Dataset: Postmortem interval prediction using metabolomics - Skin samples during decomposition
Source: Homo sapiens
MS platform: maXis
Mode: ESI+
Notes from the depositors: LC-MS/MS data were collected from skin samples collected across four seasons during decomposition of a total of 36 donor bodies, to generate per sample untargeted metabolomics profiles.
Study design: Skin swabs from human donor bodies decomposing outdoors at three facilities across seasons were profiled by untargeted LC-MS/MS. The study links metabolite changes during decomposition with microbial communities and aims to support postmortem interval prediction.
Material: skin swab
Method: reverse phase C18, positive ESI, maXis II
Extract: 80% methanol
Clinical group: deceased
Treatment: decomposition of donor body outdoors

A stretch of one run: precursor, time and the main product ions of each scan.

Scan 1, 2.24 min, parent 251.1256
121.090 ... 72
135.098 ... 100
151.114 ... 87
166.062 ... 32
168.100 ... 68
173.059 ... 69
192.080 ... 92
198.018 ... 50
208.059 ... 50
215.126 ... 88
221.079 ... 57
233.104 ... 46
234.151 ... 68
236.068 ... 66

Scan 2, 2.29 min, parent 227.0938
99.038 ... 14
99.049 ... 14
105.037 ... 17
109.097 ... 15
127.117 ... 12
139.101 ... 13
149.061 ... 12
151.115 ... 14
152.848 ... 13
153.076 ... 10
162.968 ... 12
167.063 ... 29
178.065 ... 36
181.123 ... 10
182.074 ... 12
193.118 ... 25
199.088 ... 13
200.018 ... 16
209.118 ... 20
209.150 ... 17
211.135 ... 41
227.092 ... 100

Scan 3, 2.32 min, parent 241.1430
99.042 ... 23
105.031 ... 25
125.097 ... 11
126.098 ... 14
146.985 ... 12
153.099 ... 13
161.099 ... 12
164.080 ... 10
167.073 ... 14
175.004 ... 10
175.104 ... 12
187.057 ... 13
206.912 ... 13
207.050 ... 15
217.771 ... 9
223.088 ... 12
223.140 ... 11
224.102 ... 10
225.156 ... 12
229.066 ... 11
235.057 ... 11
241.139 ... 100

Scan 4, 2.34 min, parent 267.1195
99.045 ... 15
121.099 ... 16
123.062 ... 18
133.103 ... 20
147.077 ... 15
172.079 ... 19
184.104 ... 13
187.070 ... 17
198.094 ... 25
201.051 ... 20
239.995 ... 11
245.070 ... 18
248.114 ... 26
249.086 ... 13
249.116 ... 13
249.151 ... 12
251.078 ... 17
263.089 ... 13
265.096 ... 6
267.117 ... 100

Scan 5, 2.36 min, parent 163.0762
105.035 ... 51
119.089 ... 5
147.069 ... 14
163.079 ... 100

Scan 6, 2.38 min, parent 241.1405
99.039 ... 4
101.058 ... 4
109.103 ... 9
123.086 ... 4
153.091 ... 6
155.100 ... 3
163.079 ... 7
166.100 ... 4
169.085 ... 4
171.111 ... 4
178.981 ... 4
181.090 ... 6
183.068 ... 4
189.008 ... 6
199.115 ... 4
205.091 ... 5
217.081 ... 7
220.023 ... 4
223.134 ... 11
227.098 ... 5
231.125 ... 4
241.144 ... 100

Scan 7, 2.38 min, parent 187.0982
95.083 ... 51
99.083 ... 14
105.072 ... 16
106.072 ... 13
111.081 ... 17
123.042 ... 12
123.081 ... 100
130.935 ... 7
138.152 ... 24
141.084 ... 40
151.072 ... 26
153.083 ... 24
159.100 ... 43
168.116 ... 20
169.068 ... 36
169.087 ... 32
169.117 ... 10

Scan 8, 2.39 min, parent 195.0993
107.052 ... 66
108.041 ... 83
109.101 ... 44
135.050 ... 87
139.072 ... 83
150.908 ... 31
163.115 ... 100
177.058 ... 63

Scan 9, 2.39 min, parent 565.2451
149.055 ... 8
182.976 ... 8
223.079 ... 8
249.115 ... 8
251.128 ... 100
252.109 ... 9
252.139 ... 12
264.140 ... 7
265.119 ... 8
267.117 ... 9
283.155 ... 8
305.102 ... 10
306.144 ... 7
323.188 ... 7
325.166 ... 8
337.106 ... 69
338.078 ... 12
338.103 ... 11
365.115 ... 18
365.149 ... 16
366.137 ... 9
536.257 ... 9

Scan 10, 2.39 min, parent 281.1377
123.121 ... 6
149.027 ... 6
191.138 ... 6
205.015 ... 6
205.056 ... 8
205.087 ... 7
206.038 ... 6
206.058 ... 8
209.137 ... 6
215.968 ... 7
219.056 ... 6
219.112 ... 10
223.084 ... 7
229.131 ... 6
241.088 ... 7
245.220 ... 8
247.140 ... 9
261.115 ... 7
265.073 ... 7
265.140 ... 21
279.085 ... 9
281.138 ... 100

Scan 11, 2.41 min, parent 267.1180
135.081 ... 12
153.132 ... 28
164.051 ... 15
175.028 ... 10
185.082 ... 18
187.104 ... 22
189.080 ... 13
195.121 ... 11
204.142 ... 21
209.117 ... 15
217.084 ... 13
227.107 ... 11
229.208 ... 17
233.084 ... 10
249.030 ... 14
249.064 ... 17
249.116 ... 36
249.147 ... 13
261.054 ... 21
265.132 ... 15
265.249 ... 24
267.115 ... 100

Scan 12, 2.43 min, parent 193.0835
93.065 ... 14
109.058 ... 12
177.098 ... 10
193.086 ... 100

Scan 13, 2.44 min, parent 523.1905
119.086 ... 6
197.001 ... 4
217.062 ... 5
229.918 ... 5
257.971 ... 5
279.124 ... 6
281.142 ... 7
282.143 ... 4
283.072 ... 11
283.158 ... 17
293.142 ... 5
307.099 ... 5
311.095 ... 4
313.129 ... 6
337.005 ... 6
337.106 ... 100
337.165 ... 4
338.115 ... 19
339.117 ... 12
339.180 ... 4
388.796 ... 4
486.184 ... 5

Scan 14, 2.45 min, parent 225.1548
95.042 ... 16
99.016 ... 20
99.038 ... 19
127.070 ... 18
151.076 ... 11
163.126 ... 18
164.106 ... 9
167.061 ... 16
173.035 ... 13
175.077 ... 13
179.162 ... 15
180.134 ... 18
181.046 ... 9
184.980 ... 13
189.085 ... 18
191.126 ... 19
197.121 ... 14
207.110 ... 19
207.153 ... 31
209.184 ... 18
223.058 ... 17
225.156 ... 100

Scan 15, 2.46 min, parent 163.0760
105.021 ... 16
105.041 ... 28
144.094 ... 17
163.078 ... 100

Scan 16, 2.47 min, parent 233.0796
97.071 ... 2
105.033 ... 2
120.080 ... 2
147.099 ... 2
151.123 ... 2
160.961 ... 1
160.993 ... 2
181.122 ... 1
189.088 ... 1
197.015 ... 1
198.874 ... 1
215.130 ... 3
233.080 ... 100

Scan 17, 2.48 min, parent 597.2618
187.119 ... 2
229.016 ... 3
246.084 ... 3
249.104 ... 4
251.140 ... 3
257.039 ... 3
265.133 ... 13
269.100 ... 3
281.139 ... 33
282.138 ... 5
283.076 ... 5
283.152 ... 100
284.154 ... 18
285.106 ... 3
299.116 ... 4
335.157 ... 2
337.021 ... 3
337.107 ... 46
338.112 ... 14
339.085 ... 3
339.120 ... 5
353.158 ... 5

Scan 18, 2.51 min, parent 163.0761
105.034 ... 30
109.084 ... 8
131.052 ... 20
139.989 ... 11
151.117 ... 9
163.078 ... 100

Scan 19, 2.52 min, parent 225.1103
91.960 ... 5
121.096 ... 11
143.095 ... 22
143.108 ... 15
161.128 ... 10
163.085 ... 11
163.119 ... 18
165.100 ... 18
167.108 ... 15
178.988 ... 14
179.072 ... 18
179.114 ... 11
189.068 ... 14
189.109 ... 13
197.155 ... 7
207.113 ... 29
207.139 ... 14
221.073 ... 12
225.110 ... 100

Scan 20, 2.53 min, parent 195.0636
91.053 ... 22
105.039 ... 14
111.082 ... 10
125.077 ... 19
134.036 ... 21
150.020 ... 4
153.010 ... 13
167.109 ... 14
177.069 ... 9
177.097 ... 27
195.064 ... 100

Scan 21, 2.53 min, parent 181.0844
108.089 ... 4
123.071 ... 5
125.048 ... 7
139.074 ... 6
153.071 ... 5
159.944 ... 3
159.966 ... 3
160.064 ... 7
181.083 ... 100

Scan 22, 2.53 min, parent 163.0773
101.092 ... 13
105.037 ... 23
106.041 ... 8
109.107 ... 2
113.087 ... 7
115.884 ... 2
163.078 ... 100

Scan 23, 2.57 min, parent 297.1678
121.059 ... 8
138.054 ... 8
150.057 ... 8
158.111 ... 7
170.127 ... 7
190.123 ... 7
199.099 ... 21
203.067 ... 12
210.122 ... 8
219.026 ... 11
223.129 ... 8
255.032 ... 8
257.251 ... 15
261.082 ... 8
263.123 ... 13
273.061 ... 9
279.124 ... 8
279.158 ... 11
281.148 ... 8
295.050 ... 9
295.133 ... 18
297.169 ... 100

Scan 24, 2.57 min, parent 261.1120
105.034 ... 97
117.044 ... 93
125.084 ... 51
145.081 ... 51
150.051 ... 66
155.026 ... 76
160.980 ... 75
167.089 ... 72
167.123 ... 85
178.069 ... 58
183.098 ... 67
207.101 ... 81
209.058 ... 100
217.089 ... 51
219.080 ... 52
224.142 ... 48
225.159 ... 70
227.135 ... 69
241.133 ... 69
243.120 ... 79
245.129 ... 88
255.065 ... 30

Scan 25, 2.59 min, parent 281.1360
95.064 ... 6
113.054 ... 6
137.097 ... 5
141.080 ... 6
158.003 ... 5
160.969 ... 6
165.086 ... 6
181.086 ... 6
190.999 ... 5
193.090 ... 5
217.085 ... 5
221.036 ... 6
221.081 ... 8
247.133 ... 7
247.234 ... 6
251.132 ... 6
265.104 ... 9
265.134 ... 35
265.231 ... 6
265.264 ... 7
279.116 ... 8
281.135 ... 100

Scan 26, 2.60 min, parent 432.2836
125.058 ... 14
165.993 ... 17
223.066 ... 19
233.078 ... 94
233.117 ... 13
237.120 ... 23
247.143 ... 18
251.135 ... 23
261.069 ... 14
265.167 ... 15
279.111 ... 16
283.005 ... 22
296.058 ... 20
298.023 ... 16
311.969 ... 14
315.181 ... 21
332.121 ... 19
337.137 ... 15
387.012 ... 14
397.192 ... 14
415.266 ... 100
416.266 ... 22

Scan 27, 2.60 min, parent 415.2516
105.027 ... 23
125.057 ... 43
133.081 ... 30
177.114 ... 33
193.054 ... 25
198.076 ... 37
205.078 ... 27
231.098 ... 27
233.083 ... 100
249.110 ... 40
254.154 ... 23
268.204 ... 27
272.215 ... 27
286.070 ... 27
287.089 ... 29
297.194 ... 25
299.123 ... 26
305.099 ... 29
371.086 ... 27
371.203 ... 32
383.130 ... 39
413.250 ... 39

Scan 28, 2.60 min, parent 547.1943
233.079 ... 15
235.105 ... 3
241.066 ... 3
265.134 ... 3
268.226 ... 3
281.130 ... 2
291.044 ... 2
294.078 ... 3
297.072 ... 3
305.094 ... 3
305.139 ... 5
307.125 ... 2
319.083 ... 3
337.000 ... 3
337.105 ... 100
338.053 ... 4
338.105 ... 20
339.203 ... 2
363.317 ... 2
365.087 ... 2
433.174 ... 3
473.014 ... 2

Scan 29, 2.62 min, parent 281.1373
85.109 ... 4
97.099 ... 6
108.082 ... 5
123.119 ... 6
135.119 ... 4
149.132 ... 7
154.067 ... 4
177.159 ... 5
183.077 ... 4
197.081 ... 5
205.050 ... 4
219.138 ... 4
221.085 ... 4
230.958 ... 4
231.049 ... 5
239.063 ... 5
247.138 ... 4
247.219 ... 4
253.044 ... 4
253.999 ... 7
265.143 ... 16
281.134 ... 100

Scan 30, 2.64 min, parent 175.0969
83.090 ... 2
93.018 ... 3
103.051 ... 2
111.058 ... 2
111.082 ... 13
113.932 ... 1
115.029 ... 2
129.098 ... 2
130.900 ... 1
139.069 ... 3
155.149 ... 1
157.088 ... 18
159.034 ... 2
169.128 ... 2
175.094 ... 100

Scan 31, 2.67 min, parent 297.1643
97.070 ... 5
97.104 ... 6
99.047 ... 5
121.090 ... 6
129.045 ... 7
145.095 ... 6
153.091 ... 7
163.111 ... 6
167.052 ... 5
180.080 ... 6
245.076 ... 9
251.237 ... 5
257.239 ... 9
258.043 ... 6
261.152 ... 6
263.170 ... 5
278.182 ... 5
279.087 ... 5
295.095 ... 10
295.126 ... 9
295.158 ... 22
297.165 ... 100

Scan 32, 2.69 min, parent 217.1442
97.105 ... 17
105.035 ... 12
107.106 ... 6
159.120 ... 13
170.144 ... 9
177.068 ... 6
183.131 ... 4
189.078 ... 18
198.124 ... 16
199.122 ... 13
208.147 ... 12
211.091 ... 13
215.024 ... 15
215.124 ... 11
217.145 ... 100

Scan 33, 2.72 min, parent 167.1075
104.914 ... 3
105.067 ... 8
107.072 ... 11
109.075 ... 9
111.049 ... 10
127.069 ... 8
131.073 ... 15
140.082 ... 11
144.001 ... 10
148.055 ... 2
149.098 ... 18
151.077 ... 6
151.108 ... 8
152.061 ... 5
158.999 ... 6
162.007 ... 7
167.106 ... 100

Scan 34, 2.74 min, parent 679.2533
181.046 ... 2
300.134 ... 2
337.104 ... 36
338.109 ... 13
353.192 ... 2
365.136 ... 100
366.137 ... 16
367.145 ... 5

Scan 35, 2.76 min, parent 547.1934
119.058 ... 3
181.049 ... 3
205.987 ... 4
233.077 ... 11
235.093 ... 3
262.035 ... 3
281.128 ... 3
307.138 ... 4
309.079 ... 3
322.116 ... 3
323.151 ... 6
333.165 ... 3
336.132 ... 3
337.104 ... 100
338.056 ... 3
338.109 ... 15
339.122 ... 4
339.165 ... 4
340.112 ... 3
365.161 ... 3
399.083 ... 4
451.957 ... 4

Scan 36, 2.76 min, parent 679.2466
170.101 ... 2
181.047 ... 3
207.138 ... 2
335.149 ... 5
336.995 ... 2
337.104 ... 52
337.168 ... 3
338.108 ... 11
352.170 ... 3
355.208 ... 3
365.014 ... 2
365.136 ... 100
366.096 ... 4
366.138 ... 30
367.155 ... 2
380.182 ... 2
383.141 ... 3
400.127 ... 2
444.529 ... 2

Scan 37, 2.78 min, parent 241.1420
99.042 ... 53
100.050 ... 18
106.039 ... 24
107.068 ... 12
117.043 ... 14
125.096 ... 100
143.105 ... 25
145.065 ... 12
147.046 ... 19
161.103 ... 16
165.092 ... 32
167.104 ... 19
179.108 ... 26
181.052 ... 15
183.108 ... 16
207.069 ... 14
207.106 ... 37
207.131 ... 20
217.069 ... 19
223.105 ... 14
223.129 ... 20
241.139 ... 53

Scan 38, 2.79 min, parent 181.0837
87.044 ... 14
99.047 ... 19
122.996 ... 10
135.074 ... 15
137.092 ... 10
159.975 ... 16
181.082 ... 100

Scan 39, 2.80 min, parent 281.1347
95.087 ... 5
135.088 ... 5
136.117 ... 5
139.033 ... 6
161.090 ... 10
169.107 ... 6
183.110 ... 5
193.154 ... 5
205.079 ... 5
211.053 ... 5
225.119 ... 8
247.132 ... 5
247.231 ... 5
258.069 ... 5
263.149 ... 6
264.168 ... 6
265.100 ... 5
265.129 ... 8
265.151 ... 8
273.049 ... 5
279.119 ... 10
281.137 ... 100

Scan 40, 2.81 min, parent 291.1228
93.058 ... 6
105.034 ... 6
144.113 ... 6
173.112 ... 6
193.100 ... 8
197.115 ... 6
200.141 ... 6
201.065 ... 7
205.039 ... 8
207.069 ... 7
211.137 ... 8
219.132 ... 8
227.149 ... 6
249.056 ... 9
253.089 ... 6
253.134 ... 10
255.167 ... 6
271.051 ... 6
271.185 ... 6
273.193 ... 6
275.158 ... 7
291.121 ... 100

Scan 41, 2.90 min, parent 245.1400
93.070 ... 4
97.104 ... 6
124.991 ... 4
125.094 ... 14
126.080 ... 4
126.101 ... 6
144.109 ... 4
155.109 ... 5
167.100 ... 4
168.106 ... 5
168.137 ... 4
189.086 ... 5
189.111 ... 19
203.019 ... 5
209.114 ... 7
211.100 ... 4
211.136 ... 8
212.129 ... 4
226.141 ... 5
227.125 ... 26
229.108 ... 5
245.142 ... 100

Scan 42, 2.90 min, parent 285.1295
83.050 ... 26
99.045 ... 39
135.090 ... 38
139.098 ... 30
159.119 ... 35
161.109 ... 25
167.123 ... 29
168.041 ... 32
181.035 ... 29
182.054 ... 40
186.153 ... 31
213.100 ... 38
229.141 ... 33
231.117 ... 35
231.140 ... 38
239.119 ... 29
245.077 ... 31
250.155 ... 25
251.130 ... 42
267.188 ... 26
268.160 ... 31
283.151 ... 100

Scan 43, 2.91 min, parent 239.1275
99.042 ... 28
125.074 ... 31
135.089 ... 34
139.073 ... 21
141.109 ... 26
161.099 ... 27
163.055 ... 53
163.075 ... 100
179.068 ... 32
179.097 ... 21
181.043 ... 20
181.120 ... 22
193.089 ... 20
193.119 ... 57
197.079 ... 26
197.116 ... 31
203.051 ... 19
203.107 ... 22
211.117 ... 22
221.163 ... 27
222.134 ... 35
223.110 ... 26

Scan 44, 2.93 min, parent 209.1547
95.081 ... 12
105.033 ... 16
107.081 ... 16
109.063 ... 25
109.095 ... 15
121.028 ... 10
123.082 ... 10
127.114 ... 17
133.102 ... 25
135.077 ... 11
149.061 ... 41
151.078 ... 18
151.109 ... 15
152.089 ... 14
165.123 ... 9
169.091 ... 13
173.134 ... 16
181.027 ... 12
191.126 ... 10
191.148 ... 17
193.120 ... 12
209.158 ... 100

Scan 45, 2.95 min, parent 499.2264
181.018 ... 5
181.034 ... 5
185.113 ... 14
199.060 ... 5
207.054 ... 5
243.101 ... 4
267.159 ... 27
268.155 ... 6
275.054 ... 4
277.055 ... 5
291.122 ... 5
337.064 ... 24
337.104 ... 100
337.171 ... 4
338.028 ... 6
338.079 ... 6
338.110 ... 17
339.122 ... 4
381.161 ... 4
384.116 ... 5
385.170 ... 4
407.263 ... 4

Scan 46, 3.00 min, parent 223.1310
105.023 ... 2
109.102 ... 2
114.057 ... 2
138.104 ... 2
141.093 ... 2
163.118 ... 3
178.125 ... 3
186.127 ... 2
205.122 ... 2
207.137 ... 3
208.028 ... 2
211.073 ... 2
215.016 ... 3
219.081 ... 1
223.131 ... 100

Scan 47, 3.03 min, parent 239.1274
105.042 ... 49
111.083 ... 36
117.088 ... 53
137.035 ... 44
137.099 ... 34
161.066 ... 43
162.104 ... 34
163.077 ... 100
164.079 ... 60
165.094 ... 34
166.097 ... 46
175.108 ... 46
177.055 ... 74
181.090 ... 39
197.115 ... 39
209.036 ... 37
221.084 ... 47
221.126 ... 78
222.117 ... 38
223.112 ... 69
224.127 ... 49
237.191 ... 39

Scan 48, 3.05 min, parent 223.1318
97.996 ... 8
121.056 ... 9
123.040 ... 11
125.061 ... 12
129.089 ... 8
134.927 ... 7
137.095 ... 8
161.093 ... 7
163.077 ... 9
171.074 ... 9
176.954 ... 9
179.145 ... 8
181.082 ... 8
187.104 ... 8
189.094 ... 10
189.131 ... 10
190.034 ... 8
205.057 ... 8
205.114 ... 7
207.133 ... 31
223.129 ... 100

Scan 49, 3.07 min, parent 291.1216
99.050 ... 3
115.071 ... 3
133.094 ... 3
159.085 ... 4
177.095 ... 3
183.110 ... 2
197.005 ... 4
217.086 ... 3
219.106 ... 2
221.088 ... 3
222.126 ... 4
247.079 ... 2
249.063 ... 2
257.110 ... 3
257.141 ... 2
264.133 ... 2
273.147 ... 2
287.148 ... 2
289.068 ... 2
289.097 ... 7
289.173 ... 2
291.119 ... 100

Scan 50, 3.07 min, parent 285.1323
96.091 ... 37
99.044 ... 50
105.028 ... 32
111.081 ... 30
126.066 ... 36
164.075 ... 32
165.094 ... 38
167.153 ... 38
173.062 ... 35
196.174 ... 58
207.104 ... 35
207.122 ... 35
223.082 ... 37
227.050 ... 30
249.135 ... 39
254.074 ... 48
261.045 ... 95
265.256 ... 49
267.153 ... 45
269.087 ... 33
269.138 ... 76
283.155 ... 100

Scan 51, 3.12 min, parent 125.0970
79.055 ... 8
83.087 ... 9
97.103 ... 13
102.971 ... 8
107.077 ... 11
125.098 ... 100

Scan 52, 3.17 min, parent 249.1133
143.104 ... 12
157.072 ... 11
189.016 ... 11
189.133 ... 7
191.092 ... 10
193.091 ... 3
196.990 ... 10
204.172 ... 12
205.053 ... 15
217.082 ... 14
223.082 ... 7
230.153 ... 18
231.098 ... 13
233.115 ... 9
246.001 ... 4
249.116 ... 100

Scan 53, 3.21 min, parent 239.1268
95.081 ... 27
99.043 ... 24
105.034 ... 71
108.086 ... 22
117.091 ... 93
121.104 ... 18
125.098 ... 38
133.100 ... 30
163.077 ... 100
165.092 ... 23
166.105 ... 27
177.067 ... 20
177.086 ... 27
179.099 ... 20
187.100 ... 19
205.087 ... 23
205.131 ... 32
209.114 ... 28
215.027 ... 28
222.067 ... 22
223.164 ... 23
235.046 ... 22

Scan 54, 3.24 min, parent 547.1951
233.079 ... 15
234.085 ... 3
307.159 ... 3
335.185 ... 4
337.105 ... 100
337.159 ... 5
338.113 ... 22
339.111 ... 4
339.142 ... 3
547.194 ... 2

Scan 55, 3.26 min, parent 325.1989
105.034 ... 12
109.102 ... 7
112.068 ... 5
125.100 ... 5
133.083 ... 5
139.023 ... 7
156.047 ... 5
165.082 ... 5
169.103 ... 6
170.092 ... 5
191.131 ... 5
213.141 ... 6
222.080 ... 9
230.067 ... 5
290.136 ... 5
291.191 ... 8
305.167 ... 6
307.242 ... 4
309.166 ... 5
309.213 ... 8
323.179 ... 6
325.197 ... 100

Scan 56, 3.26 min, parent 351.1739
102.099 ... 46
105.034 ... 49
106.035 ... 49
127.078 ... 49
149.060 ... 46
195.068 ... 43
197.107 ... 65
204.088 ... 46
215.001 ... 57
223.131 ... 44
234.124 ... 46
238.104 ... 66
245.079 ... 64
247.081 ... 53
251.161 ... 53
267.048 ... 42
290.081 ... 48
305.102 ... 46
316.200 ... 51
333.174 ... 81
349.160 ... 100
349.202 ... 43

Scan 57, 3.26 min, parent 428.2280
98.072 ... 18
125.093 ... 17
147.071 ... 17
161.991 ... 22
164.078 ... 24
165.090 ... 22
175.111 ... 25
183.054 ... 19
183.132 ... 21
217.062 ... 29
223.163 ... 24
230.049 ... 21
233.081 ... 100
249.046 ... 17
265.251 ... 21
273.067 ... 25
281.151 ... 17
283.032 ... 30
287.026 ... 17
410.239 ... 25
411.225 ... 29
428.224 ... 64

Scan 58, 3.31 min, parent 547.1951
233.079 ... 18
234.085 ... 2
335.158 ... 2
335.189 ... 2
337.104 ... 100
337.190 ... 2
338.111 ... 18
339.113 ... 3

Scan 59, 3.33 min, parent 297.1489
107.047 ... 32
113.963 ... 30
125.079 ... 25
131.054 ... 34
133.066 ... 65
134.055 ... 33
143.099 ... 32
165.094 ... 25
171.085 ... 35
174.113 ... 28
183.100 ... 28
199.077 ... 32
211.071 ... 59
233.136 ... 26
237.092 ... 33
243.169 ... 27
247.092 ... 27
279.091 ... 50
279.133 ... 99
295.118 ... 33
295.156 ... 85
297.153 ... 100

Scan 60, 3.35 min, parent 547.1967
233.078 ... 17
305.141 ... 3
335.150 ... 2
335.181 ... 5
337.104 ... 100
338.108 ... 24
339.105 ... 3

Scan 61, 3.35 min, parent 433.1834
131.093 ... 3
153.090 ... 3
155.102 ... 3
161.063 ... 2
177.163 ... 2
197.123 ... 2
223.068 ... 2
223.094 ... 10
223.133 ... 9
229.035 ... 2
231.082 ... 3
233.078 ... 100
233.123 ... 3
234.033 ... 2
234.082 ... 12
247.053 ... 3
279.010 ... 2
290.189 ... 3
291.202 ... 2
307.079 ... 2
415.220 ... 3
431.207 ... 4

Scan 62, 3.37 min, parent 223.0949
83.048 ... 7
99.042 ... 18
103.040 ... 7
105.038 ... 21
117.069 ... 7
127.058 ... 10
137.098 ... 8
181.123 ... 8
187.114 ... 7
200.062 ... 6
200.978 ... 7
204.144 ... 6
205.101 ... 4
205.125 ... 8
207.083 ... 10
207.107 ... 6
223.092 ... 100

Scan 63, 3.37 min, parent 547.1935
233.079 ... 15
234.079 ... 2
335.187 ... 7
336.964 ... 2
337.105 ... 100
337.171 ... 2
338.106 ... 20
339.095 ... 3
339.175 ... 2
